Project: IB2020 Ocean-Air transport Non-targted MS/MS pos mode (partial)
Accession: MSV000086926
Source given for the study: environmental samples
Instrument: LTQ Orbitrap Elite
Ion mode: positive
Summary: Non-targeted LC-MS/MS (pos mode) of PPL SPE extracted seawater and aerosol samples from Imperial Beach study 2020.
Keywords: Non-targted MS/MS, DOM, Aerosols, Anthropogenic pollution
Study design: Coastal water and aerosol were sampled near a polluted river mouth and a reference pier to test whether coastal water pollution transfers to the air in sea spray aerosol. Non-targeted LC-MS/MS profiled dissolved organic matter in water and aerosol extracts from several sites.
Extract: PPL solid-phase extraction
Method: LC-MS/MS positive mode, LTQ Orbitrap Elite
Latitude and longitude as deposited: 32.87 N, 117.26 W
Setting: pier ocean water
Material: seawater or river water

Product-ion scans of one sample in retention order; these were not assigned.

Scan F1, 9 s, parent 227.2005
{[57.903, 1%] [69.984, 1%] [90.956, 2%] [96.869, 1%] [100.111, 6%] [109.100, 2%] [159.809, 2%] [201.168, 1%] [203.774, 2%] [208.159, 2%] [209.165, 8%] [227.200, 100%]}

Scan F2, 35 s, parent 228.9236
{[117.090, 59%] [144.836, 80%] [156.055, 75%] [159.103, 100%] [163.977, 63%] [182.028, 69%] [190.973, 66%] [211.200, 75%]}

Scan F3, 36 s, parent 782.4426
{[80.947, 24%] [82.944, 6%] [138.905, 3%] [140.904, 2%] [196.864, 25%] [198.861, 28%] [200.859, 5%] [254.823, 60%] [256.820, 100%] [258.817, 38%] [260.814, 4%] [312.781, 13%] [314.778, 33%] [316.775, 19%] [318.773, 2%] [370.738, 8%] [372.736, 32%] [374.733, 23%] [376.728, 5%] [430.694, 12%] [432.692, 14%] [434.687, 5%] [488.653, 2%] [490.650, 5%]}

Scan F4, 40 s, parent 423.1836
{[80.947, 1%] [146.014, 1%] [164.920, 1%] [213.125, 1%] [261.130, 10%] [315.086, 1%] [359.122, 1%] [361.094, 1%] [363.122, 1%] [365.103, 5%] [377.131, 1%] [379.098, 1%] [387.070, 1%] [405.083, 3%] [405.130, 2%] [423.182, 100%]}

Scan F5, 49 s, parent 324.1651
{[58.065, 4%] [74.060, 6%] [84.044, 3%] [87.043, 4%] [88.075, 5%] [98.059, 5%] [104.070, 2%] [112.075, 2%] [116.070, 3%] [118.086, 22%] [128.070, 4%] [130.086, 13%] [131.070, 4%] [132.101, 2%] [142.086, 4%] [144.101, 11%] [146.081, 40%] [148.096, 2%] [160.096, 52%] [174.112, 6%] [178.107, 11%] [186.112, 2%] [192.122, 2%] [204.122, 4%] [230.137, 3%] [235.005, 4%] [256.117, 3%] [262.164, 8%] [266.047, 3%] [274.127, 9%] [288.144, 10%] [292.138, 14%] [306.107, 5%] [306.121, 3%] [306.154, 65%] [324.167, 100%]}

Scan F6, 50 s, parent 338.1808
{[74.060, 6%] [85.028, 3%] [87.044, 2%] [88.075, 8%] [98.059, 7%] [100.075, 2%] [101.059, 3%] [102.055, 2%] [112.075, 6%] [114.091, 2%] [116.070, 2%] [118.086, 30%] [129.054, 2%] [130.086, 2%] [132.101, 13%] [142.086, 11%] [143.070, 2%] [144.101, 2%] [156.101, 4%] [160.096, 73%] [174.112, 55%] [178.107, 3%] [188.128, 2%] [192.122, 12%] [306.153, 4%] [320.132, 2%] [320.169, 21%] [338.182, 100%]}

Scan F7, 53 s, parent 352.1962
{[60.081, 2%] [74.060, 2%] [83.049, 3%] [85.028, 3%] [88.075, 8%] [98.059, 3%] [99.044, 3%] [100.075, 4%] [102.091, 2%] [112.075, 4%] [113.059, 2%] [116.070, 4%] [118.086, 11%] [126.090, 5%] [128.070, 3%] [128.106, 3%] [130.086, 2%] [132.101, 9%] [142.086, 5%] [143.070, 2%] [144.101, 2%] [146.116, 2%] [156.101, 7%] [162.112, 3%] [174.112, 100%] [188.127, 9%] [192.122, 5%] [216.097, 9%] [228.097, 3%] [306.104, 3%] [324.109, 2%] [334.096, 10%] [334.136, 5%] [334.185, 11%] [335.086, 2%] [335.125, 3%]}

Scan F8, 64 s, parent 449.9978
{[59.060, 18%] [188.070, 4%] [193.056, 3%] [195.035, 2%] [220.042, 5%] [221.050, 56%] [264.031, 8%] [265.039, 100%] [432.087, 3%] [432.146, 4%] [449.998, 20%]}

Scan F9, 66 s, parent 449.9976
{[59.058, 2%] [59.061, 18%] [171.077, 2%] [188.070, 5%] [192.048, 2%] [193.056, 3%] [220.042, 4%] [221.050, 53%] [264.031, 10%] [265.039, 100%] [404.141, 2%] [432.087, 4%] [432.139, 4%] [449.997, 21%]}

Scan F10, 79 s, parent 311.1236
{[86.096, 7%] [136.076, 3%] [182.080, 3%] [198.076, 3%] [207.076, 1%] [220.097, 2%] [221.093, 2%] [222.112, 1%] [223.108, 1%] [231.075, 2%] [232.097, 2%] [232.133, 2%] [247.107, 3%] [247.144, 2%] [248.092, 3%] [249.121, 4%] [250.106, 1%] [250.143, 2%] [251.102, 4%] [252.086, 2%] [264.123, 3%] [265.085, 4%] [265.117, 9%] [266.103, 3%] [267.100, 2%] [267.134, 3%] [267.171, 2%] [269.113, 1%] [275.102, 6%] [275.139, 2%] [276.086, 3%] [293.079, 4%] [293.112, 34%] [293.159, 7%] [294.095, 8%] [311.125, 100%]}

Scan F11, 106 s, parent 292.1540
{[110.096, 1%] [220.099, 1%] [221.093, 1%] [246.076, 1%] [246.113, 1%] [264.088, 1%] [274.072, 1%] [274.103, 4%] [274.144, 4%] [275.104, 1%] [275.140, 1%] [292.155, 100%]}

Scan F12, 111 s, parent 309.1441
{[124.075, 1%] [177.090, 1%] [204.101, 1%] [220.095, 1%] [223.108, 1%] [235.108, 1%] [245.092, 1%] [245.129, 1%] [246.076, 1%] [246.113, 1%] [247.107, 2%] [247.144, 2%] [248.092, 1%] [249.087, 1%] [249.122, 1%] [263.103, 4%] [263.138, 2%] [264.084, 1%] [264.123, 1%] [265.117, 2%] [265.154, 1%] [267.097, 1%] [267.135, 1%] [273.088, 2%] [273.123, 2%] [274.070, 1%] [274.107, 1%] [277.118, 1%] [279.145, 3%] [281.114, 1%] [291.066, 1%] [291.098, 19%] [291.128, 15%] [292.080, 3%] [292.113, 3%] [309.145, 100%]}

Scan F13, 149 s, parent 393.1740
{[129.102, 1%] [202.106, 1%] [224.091, 1%] [260.091, 1%] [261.130, 8%] [283.095, 1%] [284.090, 1%] [287.097, 1%] [301.107, 1%] [302.099, 1%] [303.131, 1%] [315.091, 1%] [319.123, 1%] [329.108, 3%] [329.147, 1%] [330.093, 1%] [331.125, 2%] [331.164, 2%] [332.112, 1%] [333.105, 3%] [333.143, 1%] [347.119, 4%] [347.157, 1%] [348.105, 1%] [348.143, 1%] [349.142, 2%] [349.175, 1%] [349.210, 7%] [357.103, 2%] [357.140, 2%] [365.133, 1%] [375.115, 9%] [375.155, 8%] [376.099, 1%] [376.139, 1%] [393.168, 100%]}

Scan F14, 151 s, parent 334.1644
{[186.111, 1%] [236.175, 1%] [254.185, 1%] [272.164, 1%] [288.086, 1%] [288.123, 2%] [289.117, 1%] [290.144, 1%] [306.133, 1%] [316.083, 1%] [316.127, 11%] [316.156, 2%] [317.111, 1%] [317.148, 1%] [334.163, 100%]}

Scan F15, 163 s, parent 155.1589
{[91.054, 16%] [92.060, 27%] [93.066, 1%] [121.098, 73%] [155.158, 100%]}

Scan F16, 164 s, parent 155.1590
{[91.054, 16%] [92.060, 27%] [121.098, 74%] [155.159, 100%]}

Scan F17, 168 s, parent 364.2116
{[300.125, 1%] [318.098, 1%] [318.134, 1%] [319.129, 1%] [328.119, 1%] [332.185, 1%] [346.129, 2%] [346.166, 1%] [346.202, 1%] [347.124, 1%] [347.160, 1%] [364.211, 100%]}

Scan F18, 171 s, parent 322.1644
{[258.111, 1%] [262.104, 1%] [276.085, 1%] [276.121, 2%] [286.103, 1%] [304.081, 2%] [304.118, 2%] [304.160, 1%] [305.114, 1%] [322.164, 100%]}

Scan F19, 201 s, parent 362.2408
{[345.142, 1%] [362.239, 100%]}

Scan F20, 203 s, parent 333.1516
{[316.189, 1%] [333.151, 100%]}

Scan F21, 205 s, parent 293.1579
{[105.033, 4%] [153.110, 2%] [171.120, 87%] [172.124, 6%] [275.146, 5%] [293.156, 100%]}

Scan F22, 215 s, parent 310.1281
{[138.091, 32%] [155.033, 3%] [180.102, 6%] [203.105, 4%] [204.101, 4%] [208.118, 13%] [218.116, 17%] [220.095, 4%] [220.132, 7%] [222.113, 6%] [230.116, 4%] [232.096, 8%] [236.126, 5%] [246.111, 66%] [246.145, 5%] [247.094, 5%] [248.089, 4%] [248.128, 11%] [250.107, 12%] [264.085, 3%] [264.122, 33%] [265.105, 3%] [266.137, 4%] [268.115, 4%] [274.070, 4%] [274.105, 22%] [274.141, 6%] [278.065, 4%] [278.099, 8%] [278.137, 5%] [282.131, 5%] [292.080, 11%] [292.116, 100%] [292.151, 15%] [292.189, 6%] [292.222, 4%]}

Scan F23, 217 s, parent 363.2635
{[318.132, 1%] [345.141, 1%] [346.127, 1%] [346.164, 1%] [363.263, 100%]}

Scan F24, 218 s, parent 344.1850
{[58.065, 1%] [60.080, 1%] [148.112, 23%] [149.115, 2%] [158.072, 12%] [159.080, 6%] [160.088, 2%] [200.973, 2%] [204.078, 8%] [205.081, 1%] [216.968, 2%] [238.988, 3%] [243.101, 1%] [256.999, 1%] [266.983, 1%] [284.994, 16%] [285.997, 2%] [299.130, 1%] [326.175, 1%] [327.130, 1%] [344.185, 100%]}

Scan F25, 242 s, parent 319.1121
{[61.010, 1%] [119.088, 2%] [157.103, 1%] [173.097, 1%] [175.111, 1%] [185.098, 1%] [199.113, 1%] [201.089, 1%] [213.090, 1%] [213.128, 1%] [215.108, 1%] [217.121, 1%] [227.106, 1%] [227.145, 1%] [229.099, 4%] [231.102, 1%] [231.136, 1%] [241.124, 1%] [245.114, 2%] [245.152, 1%] [255.100, 1%] [255.136, 2%] [259.091, 10%] [259.134, 1%] [269.128, 4%] [273.113, 2%] [273.145, 2%] [275.129, 1%] [277.101, 1%] [283.130, 1%] [287.138, 15%] [291.132, 1%] [301.114, 3%] [301.146, 3%] [302.137, 1%] [319.111, 100%]}

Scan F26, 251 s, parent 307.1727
{[185.136, 100%] [186.139, 8%] [307.172, 67%]}

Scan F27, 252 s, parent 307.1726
{[185.136, 100%] [186.139, 8%] [307.172, 69%]}

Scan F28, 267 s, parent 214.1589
{[213.070, 1%] [214.129, 3%] [214.159, 100%] [214.191, 4%]}

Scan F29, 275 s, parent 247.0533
{[145.101, 1%] [159.117, 1%] [173.096, 1%] [173.132, 1%] [187.074, 1%] [187.111, 2%] [201.090, 1%] [201.127, 2%] [202.122, 1%] [205.084, 1%] [205.121, 1%] [219.062, 1%] [219.101, 1%] [219.116, 1%] [219.138, 1%] [227.048, 1%] [229.086, 1%] [229.100, 1%] [229.119, 2%] [229.192, 1%] [230.117, 1%] [238.196, 1%] [241.064, 1%] [247.053, 100%]}

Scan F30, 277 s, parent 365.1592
{[107.085, 5%] [109.064, 5%] [109.101, 9%] [135.080, 22%] [139.075, 5%] [149.096, 5%] [171.116, 4%] [187.111, 5%] [217.121, 5%] [231.098, 5%] [231.136, 5%] [241.122, 7%] [245.116, 5%] [255.137, 6%] [257.152, 5%] [259.132, 9%] [269.117, 5%] [273.110, 7%] [273.148, 9%] [283.131, 8%] [287.124, 8%] [291.119, 5%] [301.106, 6%] [301.142, 23%] [303.156, 5%] [305.137, 8%] [311.123, 5%] [317.197, 11%] [319.117, 8%] [319.153, 22%] [326.202, 12%] [329.137, 13%] [335.209, 5%] [347.109, 10%] [347.148, 27%] [365.154, 100%]}

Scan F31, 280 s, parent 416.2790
{[137.119, 2%] [138.127, 5%] [177.150, 4%] [178.159, 4%] [188.142, 3%] [190.158, 20%] [218.188, 2%] [246.220, 2%] [259.132, 4%] [274.215, 43%] [352.261, 2%] [354.274, 2%] [370.271, 2%] [380.256, 10%] [398.267, 88%] [416.283, 100%]}

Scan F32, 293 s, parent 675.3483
{[176.106, 31%] [177.110, 7%] [206.117, 4%] [207.121, 1%] [216.101, 1%] [234.112, 4%] [235.116, 1%] [293.151, 1%] [601.346, 24%] [602.349, 20%] [603.352, 4%] [675.346, 100%]}

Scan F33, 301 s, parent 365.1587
{[135.080, 5%] [189.090, 4%] [203.106, 5%] [213.128, 4%] [215.105, 4%] [217.122, 4%] [227.105, 4%] [229.121, 4%] [231.100, 5%] [231.136, 4%] [241.122, 7%] [245.115, 6%] [245.154, 4%] [255.136, 6%] [257.152, 5%] [259.095, 4%] [259.132, 10%] [269.116, 6%] [273.147, 11%] [277.142, 5%] [283.131, 8%] [285.146, 4%] [287.126, 8%] [301.141, 20%] [301.178, 6%] [303.156, 5%] [305.137, 9%] [311.126, 4%] [311.161, 4%] [319.153, 18%] [329.136, 11%] [329.172, 5%] [337.176, 4%] [347.110, 5%] [347.147, 27%] [365.155, 100%]}

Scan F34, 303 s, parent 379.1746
{[173.096, 5%] [177.091, 5%] [217.120, 5%] [227.143, 5%] [231.100, 5%] [231.137, 5%] [241.121, 5%] [245.116, 5%] [255.138, 9%] [259.094, 6%] [259.132, 6%] [269.153, 8%] [271.133, 5%] [273.108, 6%] [273.147, 10%] [283.132, 5%] [287.127, 7%] [287.163, 10%] [289.143, 6%] [297.111, 5%] [297.147, 13%] [301.142, 11%] [305.135, 5%] [315.121, 8%] [315.158, 24%] [317.136, 6%] [319.117, 5%] [319.153, 12%] [333.132, 10%] [333.169, 15%] [335.146, 8%] [343.117, 6%] [343.153, 20%] [361.124, 18%] [361.164, 28%] [379.171, 100%]}

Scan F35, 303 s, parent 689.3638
{[190.122, 27%] [191.126, 3%] [204.138, 1%] [220.132, 11%] [221.136, 1%] [230.117, 1%] [248.127, 21%] [249.130, 3%] [307.164, 3%] [533.275, 1%] [615.361, 21%] [616.365, 7%] [689.362, 100%]}

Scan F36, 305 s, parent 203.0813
{[157.100, 2%] [159.091, 26%] [161.095, 2%] [175.086, 45%] [175.111, 2%] [185.095, 1%] [203.083, 100%]}

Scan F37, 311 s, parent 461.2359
{[443.164, 1%] [461.233, 100%]}

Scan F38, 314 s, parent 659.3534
{[176.106, 28%] [177.110, 4%] [206.117, 4%] [234.112, 4%] [235.115, 1%] [585.351, 21%] [586.355, 11%] [587.358, 2%] [659.352, 100%]}

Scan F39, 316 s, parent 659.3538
{[176.106, 23%] [177.111, 3%] [206.116, 3%] [216.103, 1%] [234.112, 4%] [585.351, 22%] [586.354, 8%] [659.352, 100%]}

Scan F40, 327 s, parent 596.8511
{[79.021, 12%] [79.079, 6%] [100.051, 26%] [101.141, 6%] [108.120, 6%] [127.038, 100%] [138.926, 6%] [145.049, 61%] [162.958, 6%] [176.213, 6%] [184.071, 7%] [204.869, 6%] [210.056, 11%] [212.997, 6%] [223.016, 9%] [223.062, 6%] [236.149, 10%] [258.928, 7%] [261.958, 6%] [332.919, 19%] [343.040, 8%] [345.181, 7%] [410.931, 14%] [412.455, 7%] [440.191, 7%] [442.512, 6%] [444.691, 6%] [459.690, 6%] [460.994, 6%] [470.261, 12%] [471.266, 37%] [546.091, 6%]}
